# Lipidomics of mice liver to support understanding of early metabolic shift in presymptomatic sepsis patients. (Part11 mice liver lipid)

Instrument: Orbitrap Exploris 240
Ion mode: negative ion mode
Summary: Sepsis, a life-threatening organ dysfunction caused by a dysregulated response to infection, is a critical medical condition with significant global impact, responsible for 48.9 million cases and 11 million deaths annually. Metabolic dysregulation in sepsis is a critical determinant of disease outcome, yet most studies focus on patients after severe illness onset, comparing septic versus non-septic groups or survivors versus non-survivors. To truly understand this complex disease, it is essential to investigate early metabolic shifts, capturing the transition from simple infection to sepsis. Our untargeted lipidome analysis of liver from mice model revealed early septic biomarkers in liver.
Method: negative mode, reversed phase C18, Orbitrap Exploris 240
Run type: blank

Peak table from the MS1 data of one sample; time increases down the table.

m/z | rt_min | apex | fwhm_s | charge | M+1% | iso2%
265.148 | 13.86 | 4.9e4 | 7 | - | - | -
737.593 | 13.86 | 4.1e4 | 14 | 1 | 50 | -
593.853 | 13.86 | 3.7e4 | 12 | - | - | -
414.882 | 13.86 | 3.0e4 | 16 | - | - | -
694.780 | 13.86 | 2.9e4 | 10 | - | - | -
386.861 | 13.86 | 2.5e4 | 9 | - | - | -
295.044 | 13.88 | 3.4e4 | 15 | - | - | -
391.896 | 13.88 | 3.2e4 | 12 | - | - | -
243.947 | 13.88 | 3.2e4 | 66 | - | - | -
842.796 | 13.89 | 3.2e4 | 23 | - | - | -
564.820 | 13.89 | 2.9e4 | 20 | - | - | -
486.882 | 13.89 | 2.7e4 | 12 | - | - | -
361.889 | 13.89 | 2.6e4 | 24 | - | - | -
598.516 | 13.90 | 3.2e4 | 20 | - | - | -
311.934 | 13.90 | 3.1e4 | 46 | - | - | -
566.284 | 13.90 | 2.4e4 | 5 | - | - | -
326.904 | 13.92 | 2.8e4 | 36 | - | - | -
1249.307 | 13.93 | 4.4e4 | 3 | 1 | 72 | -
1248.308 | 13.93 | 2.7e4 | 3 | - | - | -
610.561 | 13.94 | 3.2e4 | 36 | - | - | -
264.934 | 13.96 | 2.7e4 | 22 | - | - | -
527.871 | 13.96 | 2.5e4 | 8 | - | - | -
308.935 | 13.96 | 2.5e4 | 16 | - | - | -
594.841 | 14.00 | 3.7e4 | 36 | - | - | -
662.829 | 14.00 | 3.2e4 | 31 | - | - | -
299.866 | 14.00 | 3.2e4 | 40 | - | - | -
714.776 | 14.00 | 3.1e4 | 4 | - | - | -
340.203 | 14.00 | 3.0e4 | 52 | - | - | -
577.869 | 14.00 | 2.6e4 | 12 | - | - | -
805.624 | 14.00 | 2.6e4 | 35 | - | - | -
642.835 | 14.01 | 3.1e4 | 18 | - | - | -
556.808 | 14.01 | 2.9e4 | 36 | - | - | -
425.865 | 14.01 | 2.5e4 | 5 | - | - | -
622.857 | 14.01 | 2.4e4 | 7 | - | - | -
650.566 | 14.02 | 4.0e4 | 9 | - | - | -
661.840 | 14.02 | 3.7e4 | 39 | - | - | -
260.932 | 14.02 | 2.8e4 | 10 | - | - | -
705.577 | 14.02 | 2.6e4 | 8 | - | - | -
515.838 | 14.03 | 2.7e4 | 26 | - | - | -
654.579 | 14.04 | 4.2e4 | 7 | - | - | -
632.808 | 14.04 | 2.7e4 | 47 | - | - | -
637.589 | 14.05 | 5.6e4 | 7 | - | - | -
627.557 | 14.05 | 3.7e4 | 15 | - | - | -
651.569 | 14.05 | 2.7e4 | 5 | - | - | -
218.934 | 14.05 | 2.7e4 | 33 | - | - | -
411.882 | 14.06 | 2.7e4 | 20 | - | - | -
720.371 | 14.07 | 5.6e4 | 3 | - | - | -
624.796 | 14.07 | 2.7e4 | 27 | - | - | -
206.979 | 14.07 | 2.6e4 | 19 | - | - | -
581.526 | 14.08 | 3.9e4 | 34 | - | - | -
265.904 | 14.08 | 2.5e4 | 13 | - | - | -
834.769 | 14.12 | 3.0e4 | 26 | - | - | -
842.795 | 14.12 | 2.8e4 | 11 | - | - | -
379.920 | 14.13 | 2.7e4 | 4 | - | - | -
725.814 | 14.15 | 3.1e4 | 7 | - | - | -
708.761 | 14.15 | 2.8e4 | 5 | - | - | -
860.779 | 14.15 | 2.6e4 | 22 | - | - | -
311.944 | 14.16 | 2.9e4 | 8 | - | - | -
618.845 | 14.17 | 3.2e4 | 57 | - | - | -
1392.296 | 14.19 | 5.0e4 | 3 | - | - | -
360.858 | 14.19 | 3.7e4 | 9 | - | - | -
916.800 | 14.19 | 2.5e4 | 5 | - | - | -
692.782 | 14.20 | 3.9e4 | 6 | - | - | -
614.830 | 14.22 | 3.2e4 | 70 | - | - | -
355.101 | 14.22 | 2.5e4 | 6 | - | - | -
594.504 | 14.23 | 3.3e4 | 26 | - | - | -
677.546 | 14.24 | 3.0e4 | 8 | - | - | -
344.135 | 14.24 | 2.9e4 | 7 | - | - | -
393.894 | 14.24 | 2.9e4 | 16 | - | - | -
554.869 | 14.24 | 2.4e4 | 5 | - | - | -
459.884 | 14.25 | 2.9e4 | 10 | - | - | -
488.819 | 14.25 | 2.5e4 | 10 | - | - | -
737.594 | 14.26 | 2.8e4 | 27 | - | - | -
918.735 | 14.28 | 2.8e4 | 3 | - | - | -
714.774 | 14.28 | 2.8e4 | 23 | - | - | -
386.861 | 14.28 | 2.7e4 | 8 | - | - | -
772.797 | 14.28 | 2.6e4 | 17 | - | - | -
379.920 | 14.29 | 3.1e4 | 15 | - | - | -
792.790 | 14.30 | 4.5e4 | 36 | - | - | -
361.889 | 14.30 | 2.8e4 | 5 | - | - | -
581.563 | 14.31 | 3.6e4 | 4 | - | - | -
650.566 | 14.33 | 2.9e4 | 17 | - | - | -
806.626 | 14.34 | 2.7e4 | 11 | - | - | -
286.922 | 14.35 | 3.1e4 | 26 | - | - | -
290.934 | 14.35 | 3.1e4 | 13 | - | - | -
404.882 | 14.36 | 3.5e4 | 25 | - | - | -
537.857 | 14.36 | 2.6e4 | 11 | - | - | -
720.791 | 14.36 | 2.6e4 | 9 | - | - | -
578.801 | 14.37 | 2.5e4 | 5 | - | - | -
652.799 | 14.38 | 2.9e4 | 23 | - | - | -
854.765 | 14.38 | 2.8e4 | 6 | - | - | -
834.769 | 14.38 | 2.6e4 | 11 | - | - | -
252.927 | 14.38 | 2.5e4 | 20 | - | - | -
422.230 | 14.38 | 2.5e4 | 9 | - | - | -
478.390 | 14.38 | 2.5e4 | 11 | - | - | -
765.625 | 14.39 | 3.3e4 | 15 | - | - | -
624.861 | 14.39 | 3.1e4 | 11 | - | - | -
719.797 | 14.39 | 2.9e4 | 9 | - | - | -
691.537 | 14.40 | 3.9e4 | 54 | - | - | -
722.417 | 14.40 | 3.3e4 | 16 | - | - | -
